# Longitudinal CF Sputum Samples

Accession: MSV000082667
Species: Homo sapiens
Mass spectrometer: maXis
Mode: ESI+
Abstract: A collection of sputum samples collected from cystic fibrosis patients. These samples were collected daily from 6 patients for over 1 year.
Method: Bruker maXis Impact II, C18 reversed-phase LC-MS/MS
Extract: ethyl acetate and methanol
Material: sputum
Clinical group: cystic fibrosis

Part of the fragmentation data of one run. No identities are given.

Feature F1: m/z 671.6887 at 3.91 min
vs (60-100%): m/z 263.1388
m (5-25%): m/z 120.0792,136.0747,264.1434,323.1688,431.2119,457.2668,544.2983,585.3002,586.3050,669.2955,669.5008
w (0-5%): m/z 101.0745,159.0932,173.1332,212.1401,215.1366,300.1193,305.1607,318.1435,340.1830,376.1900,394.1220,438.2378,458.2661,476.9247,526.2827,578.3049,662.6968,665.6838,669.0937,669.4131,669.7196

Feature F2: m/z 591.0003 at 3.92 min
vs (60-100%): m/z 233.1634
s (25-60%): m/z 120.0808,261.1582
m (5-25%): m/z 86.0951,102.0569,121.0839,129.1034,215.1393,226.1180,234.1673,343.1624,344.1853,390.2001,460.2540,487.2307,504.2504,515.2192,515.7825,529.7805,573.3341,574.3419,588.3228,591.0016
w (0-5%): m/z 118.0873,136.0745,189.1212,214.1165,262.1243,262.1676,329.1803,443.2328,456.2547,461.2446,575.3287,588.8210,589.3384

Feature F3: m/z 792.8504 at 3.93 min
vs (60-100%): m/z 229.1549
m (5-25%): m/z 230.1571,245.0744,263.1382,455.1750,559.2365,560.2464,585.3027,699.2433,700.2379,787.3802,788.3964
w (0-5%): m/z 231.1609,253.1119,323.1757,340.1479,425.6750,440.2601,447.6846,473.2106,541.2266,578.2395,584.2136,584.2557,623.7963,681.2359,700.3477,708.2385,724.3079,762.4070,790.3880,791.3201

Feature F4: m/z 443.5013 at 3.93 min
vs (60-100%): m/z 428.1317
m (5-25%): m/z 86.0988,102.0553,129.1013,130.0667,136.0772,157.1447,173.1337,174.0529,197.1029,201.0561,201.1220,209.1032,215.1368,226.1226,245.1905,310.1834,314.1949,330.0944,339.0894,346.1638,384.7138,386.1777,400.1667,410.1219,429.1335
w (0-5%): m/z 128.0679,168.1253,172.1061,258.8085,285.2077,299.1039,377.1891,388.8696,392.1285,424.3912

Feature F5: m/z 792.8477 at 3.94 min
vs (60-100%): m/z 229.1540
m (5-25%): m/z 230.1573,263.1384,455.1770,559.2357,584.2217,585.3046,699.2432,700.2441
w (0-5%): m/z 118.0826,182.0850,289.1997,342.0985,358.1806,460.1717,504.2337,515.2410,535.3271,576.3217,585.2177,586.3044,589.3190,620.7670,627.8251,645.2776,645.3157,650.8517,662.3181,680.3083,681.2388,682.8573,698.2411,743.8483,776.3373,787.3761,789.7997

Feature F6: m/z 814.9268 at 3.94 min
vs (60-100%): m/z 811.8242,814.9244
s (25-60%): m/z 229.1534,812.3297
m (5-25%): m/z 86.1003,120.0806,187.1035,229.1251,245.1866,296.0705,300.1494,398.6715,439.2194,456.2498,470.3289,512.2427,543.2748,544.3151,567.3746,597.7874,600.3750,613.2147,637.3439,639.3085,662.8039,667.8275,679.7903,686.8483,700.3465,714.7042,769.2747,793.4592,799.1331,811.4622,812.4738,812.8158

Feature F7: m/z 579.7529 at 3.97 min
vs (60-100%): m/z 579.7505
s (25-60%): m/z 86.0988,159.0902,183.1164
m (5-25%): m/z 116.0699,130.1156,185.1293,203.1052,219.1458,229.1537,233.1519,247.1411,263.1443,282.1410,329.2130,344.1447,356.1521,388.1926,390.1845,410.2055,451.1736,476.2039,492.2249,500.7034,504.7367,523.2082,523.7175,524.2067,532.2892,551.2819,552.8317,563.2932,576.3573,576.7939,577.3339,577.8615

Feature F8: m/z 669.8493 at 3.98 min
vs (60-100%): m/z 120.0803,263.1375
s (25-60%): m/z 166.0868,313.1524
m (5-25%): m/z 121.0828,136.0760,167.0839,212.1363,214.1216,215.1416,227.0958,227.1188,253.1246,264.1429,266.1615,323.1705,329.1435,355.2743,374.1720,400.7305,449.2632,457.3143,513.7780,514.2772,521.2318,530.7642,539.2520,540.2561,542.3139,568.2745,585.3085,587.3148,628.5742,669.8541

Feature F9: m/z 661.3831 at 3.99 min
vs (60-100%): m/z 215.1395,299.1702
s (25-60%): m/z 143.1160,171.1128,185.0913,201.1187,362.2049,415.2553,446.2426
m (5-25%): m/z 84.0426,101.0700,120.0784,136.0744,167.0835,172.1136,181.0616,214.1541,217.1347,219.1486,226.1182,227.1833,228.1372,231.1123,231.1649,245.1321,270.1766,271.1749,276.1292,280.1668,298.1737,300.1648,300.1855,318.1922,416.2554,418.2373,490.2631

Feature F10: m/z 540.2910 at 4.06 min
vs (60-100%): m/z 263.1381
m (5-25%): m/z 104.0555,110.0724,129.1023,173.1258,175.1038,185.0546,201.1226,202.0755,228.1330,231.0790,249.1214,264.1409,284.1235,325.1743,374.1268,414.2449,513.3062,514.5541,529.5904,531.2759
w (0-5%): m/z 136.0750,155.0820,195.0442,217.0821,233.1548,271.1117,384.1888,401.6662,433.7876,455.2417,481.2654,482.3503,533.2833,536.0165,537.2784

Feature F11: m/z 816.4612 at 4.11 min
vs (60-100%): m/z 816.4595
s (25-60%): m/z 428.2490
m (5-25%): m/z 86.0998,191.1198,200.1375,229.1166,272.1721,277.1264,287.1745,297.1551,300.1703,301.1738,315.1694,369.1848,400.2592,409.1986,414.2111,483.2347,496.3078,501.2483,517.2988,569.3197,586.3311,588.3430,596.3168,597.3320,614.3356,615.3267,664.3882,700.4156,709.4036,717.9648,727.4063,758.7194,800.4360,814.4185

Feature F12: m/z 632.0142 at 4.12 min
vs (60-100%): m/z 632.0111
m (5-25%): m/z 147.1120,229.1556,278.1573,286.1335,399.2262,498.2983
w (0-5%): m/z 84.0859,120.0820,166.0825,169.0928,201.1237,246.0903,253.1714,264.1783,298.1379,320.6598,325.2006,356.2104,371.1573,411.2283,434.1893,470.6961,483.2315,492.8987,509.6187,533.2091,539.8093,561.5241,565.7879,593.6306,596.6045,619.7984,629.2516
